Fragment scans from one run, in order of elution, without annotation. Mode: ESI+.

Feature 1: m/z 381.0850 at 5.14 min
335.0579 [7] 322.2470 [6] 300.1361 [7] 299.1070 [6] 297.1839 [6] 283.0641 [18] 283.0473 [5] 264.1052 [5] 223.1561 [6] 207.0720 [19] 207.0614 [28] 195.1462 [5] 190.1272 [8] 189.0608 [15] 189.0501 [12] 161.0938 [5] 157.0871 [8] 157.0505 [10] 149.0240 [100] 138.0571 [9] 136.0986 [6] 133.0673 [5] 121.0838 [5] 121.0323 [11] 113.1195 [5] 112.1114 [14] 99.0085 [10] 89.0298 [11].

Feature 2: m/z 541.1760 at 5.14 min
524.3767 [9] 523.4039 [9] 523.3913 [23] 523.3486 [9] 411.2861 [16] 410.2995 [25] 396.3219 [16] 394.2212 [12] 393.2784 [16] 393.2117 [100] 392.2884 [12] 341.2445 [13] 340.2590 [11] 300.2774 [10] 300.2652 [11] 283.2374 [11] 266.2148 [16] 231.0588 [11] 229.1521 [9] 228.1625 [11] 227.1828 [8] 227.1723 [23] 211.1571 [12] 210.1544 [8] 166.1382 [8] 114.1024 [12] 114.0910 [34] 112.1109 [10].

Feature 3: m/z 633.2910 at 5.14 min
624.8792 [29] 616.1830 [51] 615.7640 [34] 611.4182 [54] 585.6435 [29] 584.2655 [32] 569.2703 [32] 503.1266 [80] 493.0197 [31] 483.6861 [28] 483.4811 [35] 438.2077 [33] 418.2623 [100] 418.0327 [44] 360.0435 [46] 324.0547 [37] 314.1669 [35] 305.2344 [29] 302.1548 [92] 269.0850 [29] 265.1011 [61] 257.0553 [97] 211.0231 [31] 190.0498 [31] 149.9834 [35] 133.0868 [60] 113.1047 [45] 107.0556 [53].

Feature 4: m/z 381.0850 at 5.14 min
364.2469 [4] 346.2194 [4] 345.1871 [7] 335.1785 [5] 321.1519 [5] 305.0684 [5] 299.1626 [4] 283.0756 [5] 283.0627 [13] 270.7423 [5] 265.1121 [5] 263.0666 [4] 207.0636 [18] 207.0554 [4] 201.1673 [4] 199.1603 [5] 189.0593 [5] 163.1141 [5] 157.0534 [16] 157.0463 [5] 154.0187 [4] 149.0242 [100] 124.1209 [5] 121.0352 [4] 121.0242 [4] 111.0508 [11] 100.0371 [4] 89.0255 [5].

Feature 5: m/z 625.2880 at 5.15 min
608.3473 [31] 608.2685 [34] 585.2717 [57] 580.2388 [40] 567.2983 [51] 564.7415 [67] 554.6639 [56] 551.8412 [30] 527.8837 [29] 484.2203 [79] 470.2362 [34] 437.2187 [46] 436.1235 [100] 435.1994 [28] 433.0730 [28] 431.2072 [34] 426.0199 [28] 424.1833 [45] 406.2192 [51] 394.7081 [31] 382.1533 [60] 377.1866 [28] 367.3130 [40] 311.1751 [28] 255.0710 [30] 184.0721 [38] 160.0977 [30] 132.1061 [31].

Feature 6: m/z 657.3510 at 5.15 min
649.4435 [49] 648.9478 [27] 647.3272 [18] 639.4464 [22] 639.3483 [25] 636.4289 [61] 633.1464 [29] 616.8206 [34] 597.3090 [21] 590.3077 [26] 576.7576 [16] 557.0289 [33] 538.7374 [21] 524.3225 [16] 499.2139 [21] 481.1808 [16] 453.7003 [31] 451.2060 [39] 444.2109 [100] 402.7484 [18] 390.1894 [34] 352.4159 [19] 349.1909 [18] 342.1348 [39] 269.2116 [18] 269.0809 [27] 241.1791 [18] 187.0564 [24].

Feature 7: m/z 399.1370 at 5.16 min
382.2204 [34] 381.2722 [23] 370.1588 [22] 364.1819 [40] 353.1310 [38] 329.1825 [28] 317.2095 [55] 302.6902 [21] 300.1588 [34] 293.1880 [36] 279.2066 [22] 277.0891 [24] 258.1903 [65] 254.1169 [20] 252.1479 [31] 252.1060 [23] 241.0594 [32] 229.1669 [26] 223.1020 [20] 207.0635 [100] 187.1144 [28] 149.0313 [20] 149.0164 [22] 130.0688 [22] 123.0910 [28] 112.1110 [59] 100.0807 [21] 87.0432 [24].

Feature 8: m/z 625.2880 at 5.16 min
617.1642 [43] 616.7599 [53] 608.1223 [37] 607.2984 [53] 604.2418 [39] 600.7567 [74] 596.8148 [46] 595.2895 [49] 571.4099 [41] 554.4310 [38] 545.2876 [47] 527.3170 [95] 518.7425 [83] 504.2646 [47] 493.6561 [37] 463.3240 [49] 459.6804 [100] 448.2736 [37] 436.2303 [38] 399.2044 [43] 354.0666 [47] 343.1364 [38] 264.8062 [37] 257.0363 [37] 249.0804 [38] 189.1389 [45] 182.0876 [51] 97.0334 [63].

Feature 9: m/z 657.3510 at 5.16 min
649.4515 [71] 639.3619 [75] 639.3273 [100] 635.3000 [46] 614.1843 [43] 600.2922 [80] 598.3271 [45] 570.1310 [80] 559.3804 [54] 503.3130 [51] 392.0279 [41] 390.1789 [64] 389.1724 [70] 369.7008 [67] 316.1601 [41] 311.2066 [65] 305.1214 [49] 296.1496 [93] 270.0828 [55] 269.0869 [65] 257.1408 [75] 247.1420 [48] 244.8716 [46] 195.1223 [58] 167.0880 [41] 164.0608 [84] 127.0709 [45] 109.0647 [51].

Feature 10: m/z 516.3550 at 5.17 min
499.3190 [13] 499.1232 [6] 498.2547 [7] 471.1804 [11] 453.2042 [11] 436.1786 [6] 434.3053 [64] 417.2790 [15] 413.1017 [7] 370.1977 [12] 364.2452 [8] 338.1479 [7] 292.1389 [9] 270.0797 [7] 269.0894 [76] 269.0762 [100] 263.1264 [7] 233.1876 [6] 233.1168 [7] 233.1041 [7] 218.0463 [6] 207.0722 [6] 207.0643 [7] 150.1259 [6] 149.1018 [6] 135.1282 [11] 112.1120 [8] 111.0462 [7].

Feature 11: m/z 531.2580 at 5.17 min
531.2619 [100] 520.3400 [20] 514.3030 [13] 514.2153 [20] 513.2782 [28] 513.1131 [12] 488.2874 [17] 486.1197 [27] 481.8378 [35] 473.2358 [30] 467.8115 [13] 452.2331 [17] 450.2322 [16] 428.2438 [28] 422.3345 [27] 421.3334 [14] 407.1871 [11] 393.2735 [25] 380.7134 [12] 376.0540 [13] 366.1473 [14] 346.1716 [12] 137.0668 [14] 119.0913 [14] 115.0847 [12] 112.0824 [23] 108.0448 [13] 89.0617 [16].

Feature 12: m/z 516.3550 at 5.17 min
499.2777 [5] 471.2217 [4] 453.2097 [4] 435.3058 [8] 435.2673 [6] 434.3065 [42] 430.1855 [6] 423.2139 [5] 417.2779 [6] 399.2596 [7] 374.0820 [8] 357.7000 [4] 356.2003 [4] 355.1893 [4] 349.1772 [5] 281.1787 [4] 280.1644 [7] 270.0767 [6] 269.0828 [100] 253.1303 [6] 238.1191 [4] 207.0709 [7] 149.0211 [10] 147.0871 [4] 137.0044 [4] 127.0466 [5] 112.1140 [4] 83.0872 [4].

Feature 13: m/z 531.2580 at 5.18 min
531.2623 [100] 514.2787 [21] 514.2162 [22] 513.2786 [55] 494.7303 [20] 488.2088 [37] 459.6511 [17] 450.3067 [18] 449.1895 [18] 433.1449 [20] 406.8024 [25] 390.2599 [18] 370.1802 [21] 352.2798 [19] 342.1582 [28] 340.0726 [17] 336.1937 [26] 328.2350 [18] 325.1881 [30] 318.0950 [22] 285.8702 [59] 267.1823 [26] 253.1530 [29] 184.0793 [26] 169.1426 [46] 155.0918 [24] 144.1025 [21] 112.1229 [32].

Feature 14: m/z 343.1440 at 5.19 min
325.2334 [29] 325.2124 [35] 323.0363 [25] 311.0658 [43] 303.1659 [34] 297.2218 [24] 284.2310 [60] 267.1010 [26] 262.1910 [27] 261.2018 [25] 261.1385 [35] 233.0796 [23] 220.9576 [73] 208.0768 [23] 204.9847 [100] 181.0941 [36] 179.0723 [22] 178.0856 [22] 176.9667 [31] 174.0675 [25] 149.0258 [29] 145.1080 [29] 133.0768 [29] 131.0594 [24] 123.0796 [28] 119.0643 [24] 114.0961 [81] 112.1084 [23].

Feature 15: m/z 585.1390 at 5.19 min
568.3621 [63] 568.3314 [48] 565.2579 [69] 549.8148 [40] 532.3157 [30] 526.1879 [37] 482.2341 [37] 481.2321 [32] 480.3796 [51] 479.7220 [36] 460.2357 [41] 445.2373 [51] 392.1189 [51] 391.1095 [100] 391.0947 [76] 363.1068 [29] 332.1024 [32] 325.0900 [38] 317.1786 [35] 317.1680 [30] 315.1465 [30] 281.1855 [30] 217.0488 [68] 210.1487 [28] 197.1066 [28] 194.0808 [30] 184.0735 [33] 177.0519 [30].

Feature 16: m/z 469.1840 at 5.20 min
453.3557 [22] 452.2771 [25] 452.2582 [23] 451.2385 [35] 451.1992 [31] 426.2072 [34] 387.1757 [23] 340.7496 [26] 324.7571 [23] 322.2432 [20] 277.2302 [28] 268.2101 [35] 240.1250 [22] 235.1147 [20] 234.1127 [100] 229.0907 [39] 227.1795 [22] 210.1508 [23] 209.1711 [39] 205.0852 [21] 196.1337 [27] 190.1182 [23] 184.1416 [20] 173.1032 [33] 170.1122 [21] 142.0584 [23] 136.0910 [27] 114.0948 [66].

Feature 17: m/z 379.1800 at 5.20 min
379.1762 [36] 362.2759 [18] 362.2260 [24] 362.1975 [45] 361.2706 [22] 361.2169 [43] 361.2008 [100] 361.1873 [50] 321.1685 [73] 321.1403 [19] 304.1638 [18] 303.1396 [18] 292.1581 [16] 279.1711 [20] 270.0904 [17] 227.1753 [14] 208.0745 [16] 207.0695 [14] 199.1436 [14] 193.0530 [20] 158.1680 [14] 150.0935 [16] 149.0202 [18] 143.0902 [18] 136.0627 [34] 112.1141 [35] 112.0855 [15] 70.0663 [19].

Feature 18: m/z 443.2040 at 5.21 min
443.1977 [100] 428.1986 [41] 426.2917 [29] 426.2091 [63] 426.1984 [36] 426.1670 [31] 425.2400 [41] 401.2207 [36] 371.2635 [49] 364.2448 [34] 362.1938 [78] 361.1768 [29] 344.2061 [29] 326.2140 [32] 313.1515 [35] 306.1682 [34] 286.1727 [40] 283.0609 [38] 279.1545 [28] 236.0581 [44] 234.1146 [97] 229.1645 [29] 217.1634 [41] 204.1330 [29] 167.0307 [31] 161.0944 [34] 133.0720 [27] 100.1206 [40].

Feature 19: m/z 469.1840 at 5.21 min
451.2169 [22] 439.3786 [32] 436.3090 [22] 426.2245 [27] 410.1064 [25] 386.2173 [24] 374.1810 [22] 370.1847 [31] 324.7596 [44] 324.7390 [27] 280.1232 [26] 268.2240 [35] 265.7148 [31] 245.1351 [61] 243.1792 [24] 234.1218 [67] 234.1092 [94] 229.0858 [37] 228.1615 [33] 211.0810 [22] 210.1456 [24] 209.1631 [31] 207.0690 [56] 183.0996 [35] 161.0938 [30] 149.0239 [23] 133.1026 [22] 114.0936 [100].

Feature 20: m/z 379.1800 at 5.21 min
362.2881 [6] 362.2161 [8] 361.2026 [100] 343.1984 [11] 343.1534 [10] 339.0760 [7] 338.1274 [7] 323.1516 [8] 321.1818 [72] 321.1653 [51] 319.8988 [9] 306.1943 [7] 298.1325 [8] 297.2005 [8] 297.1209 [9] 281.2000 [7] 280.1641 [11] 263.1326 [10] 262.1851 [11] 254.1551 [8] 252.2025 [11] 213.1628 [7] 203.1428 [7] 179.0602 [7] 135.0807 [7] 114.0900 [8] 112.1112 [48] 83.0891 [7].

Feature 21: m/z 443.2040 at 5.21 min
427.2025 [46] 426.1683 [80] 414.0782 [61] 402.2115 [68] 401.2124 [71] 400.2260 [42] 361.1881 [49] 359.1736 [56] 353.2579 [46] 344.0952 [80] 342.0526 [81] 326.6943 [58] 326.1270 [39] 319.6855 [56] 312.0950 [39] 264.1028 [72] 250.0711 [42] 237.1769 [51] 234.1234 [89] 234.1124 [67] 227.0457 [54] 217.1076 [100] 209.1196 [53] 208.0914 [39] 202.9748 [56] 181.1592 [48] 173.1034 [94] 121.0297 [48].

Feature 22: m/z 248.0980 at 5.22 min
231.1852 [7] 203.1627 [2] 199.1445 [4] 158.9986 [2] 150.0293 [11] 149.1114 [13] 149.0973 [3] 149.0238 [100] 148.0454 [15] 148.0367 [19] 145.0735 [2] 136.1172 [2] 133.0797 [2] 132.0853 [3] 131.0369 [2] 131.0282 [3] 130.0356 [12] 130.0283 [32] 124.1118 [4] 122.0991 [7] 121.0889 [2] 121.0345 [6] 121.0272 [9] 120.0846 [2] 95.0595 [3] 94.0635 [2] 93.0353 [2] 83.0850 [4].

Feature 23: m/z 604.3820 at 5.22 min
588.3082 [51] 587.1978 [33] 574.8314 [34] 541.1763 [41] 540.4099 [100] 517.1694 [35] 515.3011 [33] 482.2459 [34] 467.2985 [43] 458.2249 [91] 442.3187 [30] 431.1907 [50] 427.2352 [53] 405.2102 [79] 360.6833 [27] 353.0802 [39] 345.0431 [40] 312.2669 [37] 310.2403 [34] 268.1237 [27] 251.0938 [85] 232.1364 [43] 229.0683 [35] 181.1057 [37] 153.0371 [29] 135.0799 [27] 86.0633 [27] 55.0590 [47].

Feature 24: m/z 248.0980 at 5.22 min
204.1825 [1] 150.0245 [3] 149.1090 [6] 149.0442 [1] 149.0238 [100] 148.0405 [39] 131.0359 [2] 130.0385 [6] 130.0293 [39] 124.1143 [1] 122.0966 [2] 121.0288 [8] 106.0663 [2] 93.0350 [4] 83.0881 [2].

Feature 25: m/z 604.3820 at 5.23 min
587.3901 [34] 550.3138 [32] 535.2461 [31] 532.2018 [29] 529.3342 [43] 500.1557 [28] 465.2510 [42] 458.2125 [40] 448.3010 [31] 446.8579 [100] 438.2271 [34] 437.3197 [57] 436.1714 [31] 434.9420 [33] 429.2601 [48] 426.7542 [30] 421.3410 [36] 410.1581 [32] 369.2556 [34] 364.1243 [42] 331.0721 [33] 285.0778 [30] 269.1978 [47] 249.1373 [31] 244.1249 [36] 223.1551 [85] 184.0659 [33] 110.0392 [28].

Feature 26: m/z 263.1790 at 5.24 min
235.2177 [3] 182.1394 [11] 182.0829 [7] 181.1356 [100] 181.0938 [3] 180.1250 [2] 179.1013 [2] 164.1125 [10] 164.1066 [17] 164.0739 [2] 163.0573 [4] 154.1260 [2] 154.0949 [2] 153.0840 [2] 147.1230 [3] 146.0953 [3] 142.0822 [2] 136.0881 [3] 133.9883 [3] 123.0166 [2] 107.0764 [2] 105.0750 [2] 100.0612 [2] 99.0628 [19] 99.0551 [99] 98.0949 [4] 83.0846 [3] 70.0290 [4].

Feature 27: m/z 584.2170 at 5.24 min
567.1529 [7] 566.3525 [5] 548.3049 [7] 538.2924 [21] 527.1143 [9] 480.1887 [5] 465.4552 [4] 456.8494 [6] 456.1906 [8] 441.1342 [5] 437.2484 [5] 391.1216 [8] 391.1037 [16] 316.1679 [9] 280.1548 [6] 270.1246 [4] 270.1108 [22] 270.0834 [4] 269.1021 [4] 269.0799 [100] 262.1675 [4] 197.1676 [8] 171.0124 [14] 161.1031 [4] 118.0925 [4] 115.0982 [7] 112.1144 [5] 83.0913 [4].

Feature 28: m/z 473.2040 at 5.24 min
456.2318 [11] 447.2509 [15] 447.2233 [17] 444.2372 [8] 429.2697 [7] 428.2566 [7] 428.2296 [69] 427.2357 [55] 427.2184 [100] 406.2198 [11] 394.2142 [10] 320.1636 [10] 315.1549 [9] 257.2203 [7] 235.1131 [11] 234.1228 [12] 234.1117 [57] 228.1011 [7] 215.1312 [34] 190.1243 [8] 190.0541 [7] 180.0861 [17] 173.1064 [12] 146.0835 [9] 133.0835 [18] 100.0754 [9] 99.1007 [7] 89.0579 [8].

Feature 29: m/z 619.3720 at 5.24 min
610.9553 [4] 587.3026 [5] 584.4263 [5] 488.7155 [5] 466.6861 [6] 458.2239 [7] 420.2850 [7] 379.2150 [5] 359.1622 [6] 337.2284 [5] 327.2010 [13] 319.1241 [5] 284.1812 [5] 283.1883 [11] 283.1754 [10] 275.1847 [7] 187.1322 [6] 177.1120 [37] 175.0965 [5] 133.0876 [100] 131.0690 [7] 125.0983 [10] 113.0981 [7] 109.1070 [5] 99.0773 [5] 89.0620 [29] 89.0575 [9] 87.0440 [7].

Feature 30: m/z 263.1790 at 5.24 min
261.2189 [2] 247.2076 [1] 245.1985 [2] 229.1324 [2] 206.1384 [2] 204.1411 [2] 190.1265 [2] 187.1114 [1] 182.1445 [2] 182.1381 [4] 182.0946 [3] 181.1342 [100] 174.0684 [1] 164.1064 [22] 162.1313 [2] 162.1144 [2] 148.1145 [2] 146.1031 [3] 137.0630 [1] 136.1112 [2] 112.1104 [1] 108.0842 [1] 108.0738 [1] 100.0594 [3] 99.0563 [66] 94.0669 [4] 70.0335 [2] 70.0288 [2].

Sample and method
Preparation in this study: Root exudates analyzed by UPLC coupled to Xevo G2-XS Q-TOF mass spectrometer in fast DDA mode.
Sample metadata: run type: pooled QC
Title: CoverCrop RootExudates LCMS/MS DDA
MassIVE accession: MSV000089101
